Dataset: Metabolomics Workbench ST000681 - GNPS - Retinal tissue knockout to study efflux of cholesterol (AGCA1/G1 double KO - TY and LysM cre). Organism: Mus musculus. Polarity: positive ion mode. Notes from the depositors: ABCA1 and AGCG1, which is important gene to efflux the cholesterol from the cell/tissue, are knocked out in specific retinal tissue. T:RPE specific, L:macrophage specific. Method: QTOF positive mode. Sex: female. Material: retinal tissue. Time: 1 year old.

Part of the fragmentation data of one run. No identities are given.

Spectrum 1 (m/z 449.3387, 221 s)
1) (59.0632, 100%)
2) (149.0233, 30%)
3) (167.0337, 2%)
4) (279.1596, 4%)
5) (391.2794, 11%)
6) (429.2425, 10%)
7) (449.3336, 30%)

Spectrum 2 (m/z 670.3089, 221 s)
1) (149.0229, 6%)
2) (391.2827, 7%)
3) (429.2408, 7%)
4) (449.3354, 28%)
5) (541.1545, 8%)
6) (597.2164, 26%)
7) (653.2798, 100%)
8) (670.3074, 23%)

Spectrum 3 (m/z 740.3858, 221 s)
1) (88.1131, 7%)
2) (301.1406, 25%)
3) (391.2870, 3%)
4) (413.2658, 76%)
5) (429.2355, 3%)
6) (449.3353, 12%)
7) (541.1572, 10%)
8) (597.2214, 29%)
9) (653.2822, 100%)
10) (670.3062, 17%)
11) (691.2368, 4%)
12) (691.3497, 3%)
13) (691.4232, 17%)
14) (740.3871, 26%)

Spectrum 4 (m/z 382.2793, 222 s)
1) (59.0525, 26%)
2) (69.0817, 7%)
3) (87.0452, 11%)
4) (101.0596, 5%)
5) (102.1267, 10%)
6) (104.0691, 4%)
7) (115.0805, 12%)
8) (179.1452, 5%)
9) (203.1348, 6%)
10) (231.1579, 8%)
11) (279.0929, 11%)
12) (341.0816, 17%)
13) (358.3696, 100%)
14) (365.2159, 15%)
15) (366.2578, 72%)
16) (366.2902, 8%)
17) (366.3509, 10%)
18) (382.2780, 12%)

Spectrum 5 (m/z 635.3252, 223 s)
1) (163.1113, 5%)
2) (215.1476, 2%)
3) (219.1734, 7%)
4) (223.0538, 2%)
5) (271.2078, 3%)
6) (279.1187, 3%)
7) (361.0959, 4%)
8) (366.2573, 2%)
9) (401.3395, 12%)
10) (447.2870, 9%)
11) (453.2928, 2%)
12) (453.3943, 2%)
13) (464.3276, 3%)
14) (464.3648, 9%)
15) (467.1438, 7%)
16) (523.2003, 16%)
17) (579.2645, 22%)
18) (635.3215, 100%)

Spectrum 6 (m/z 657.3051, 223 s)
1) (163.1108, 4%)
2) (219.1730, 8%)
3) (223.0529, 2%)
4) (271.2061, 2%)
5) (279.1161, 4%)
6) (361.0945, 4%)
7) (401.3449, 6%)
8) (447.2898, 5%)
9) (464.3661, 5%)
10) (467.1412, 10%)
11) (523.2020, 21%)
12) (579.2643, 25%)
13) (635.3281, 100%)
14) (635.3884, 3%)
15) (635.4379, 3%)
16) (635.4727, 4%)
17) (657.3069, 60%)

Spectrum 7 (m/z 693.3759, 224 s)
1) (59.0629, 9%)
2) (219.1734, 3%)
3) (301.1447, 4%)
4) (302.1453, 3%)
5) (303.1518, 3%)
6) (401.3368, 3%)
7) (413.2672, 6%)
8) (414.2675, 10%)
9) (415.2721, 9%)
10) (467.1342, 5%)
11) (523.2094, 11%)
12) (579.2637, 19%)
13) (635.3264, 70%)
14) (635.4408, 4%)
15) (657.1454, 3%)
16) (657.3059, 100%)
17) (657.5097, 6%)
18) (693.3792, 68%)

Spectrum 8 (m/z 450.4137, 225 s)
1) (59.0634, 100%)
2) (60.0656, 10%)
3) (60.0831, 7%)
4) (133.0839, 3%)
5) (149.0222, 3%)
6) (151.0961, 8%)
7) (175.1339, 2%)
8) (347.3183, 24%)
9) (367.2704, 2%)
10) (395.2661, 17%)
11) (395.2979, 3%)
12) (395.3490, 2%)
13) (395.3902, 48%)
14) (412.2939, 16%)
15) (412.4212, 5%)
16) (433.4026, 3%)
17) (450.4167, 8%)

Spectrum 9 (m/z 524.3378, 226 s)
1) (133.0643, 19%)
2) (149.0261, 3%)
3) (207.1781, 3%)
4) (251.0466, 7%)
5) (307.1107, 9%)
6) (347.3244, 4%)
7) (357.2460, 39%)
8) (363.1769, 23%)
9) (419.2399, 15%)
10) (433.3896, 3%)
11) (450.3468, 4%)
12) (450.3633, 4%)
13) (475.3023, 36%)
14) (478.3902, 100%)
15) (489.4324, 4%)
16) (492.3385, 19%)
17) (492.4053, 53%)
18) (507.4334, 6%)

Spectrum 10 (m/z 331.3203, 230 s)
1) (91.0569, 7%)
2) (92.0582, 3%)
3) (149.0232, 20%)
4) (150.0264, 13%)
5) (176.9995, 3%)
6) (205.0890, 3%)
7) (206.0885, 4%)
8) (237.1075, 3%)
9) (252.9955, 3%)
10) (265.1728, 4%)
11) (293.1570, 3%)
12) (293.1934, 28%)
13) (310.1821, 6%)
14) (310.2143, 4%)
15) (310.2351, 4%)
16) (310.3122, 100%)
17) (314.1374, 6%)
18) (331.3241, 5%)

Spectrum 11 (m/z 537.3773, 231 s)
1) (129.0556, 11%)
2) (149.0244, 7%)
3) (239.2396, 7%)
4) (293.1970, 14%)
5) (301.2919, 12%)
6) (310.3136, 69%)
7) (314.1396, 9%)
8) (314.1572, 7%)
9) (319.2981, 45%)
10) (331.2101, 65%)
11) (336.1322, 47%)
12) (336.1769, 7%)
13) (336.2139, 25%)
14) (336.2649, 12%)
15) (336.2896, 11%)
16) (336.3280, 100%)
17) (385.2919, 30%)
18) (403.3060, 28%)

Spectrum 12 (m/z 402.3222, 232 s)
1) (59.0637, 3%)
2) (71.0865, 3%)
3) (217.1615, 2%)
4) (221.1197, 4%)
5) (239.2385, 5%)
6) (279.1033, 9%)
7) (294.2044, 3%)
8) (311.1445, 4%)
9) (311.2878, 8%)
10) (311.3082, 16%)
11) (353.3313, 3%)
12) (366.1455, 3%)
13) (366.2040, 3%)
14) (366.2201, 3%)
15) (366.2605, 38%)
16) (366.3408, 7%)
17) (385.2995, 27%)
18) (402.3222, 100%)
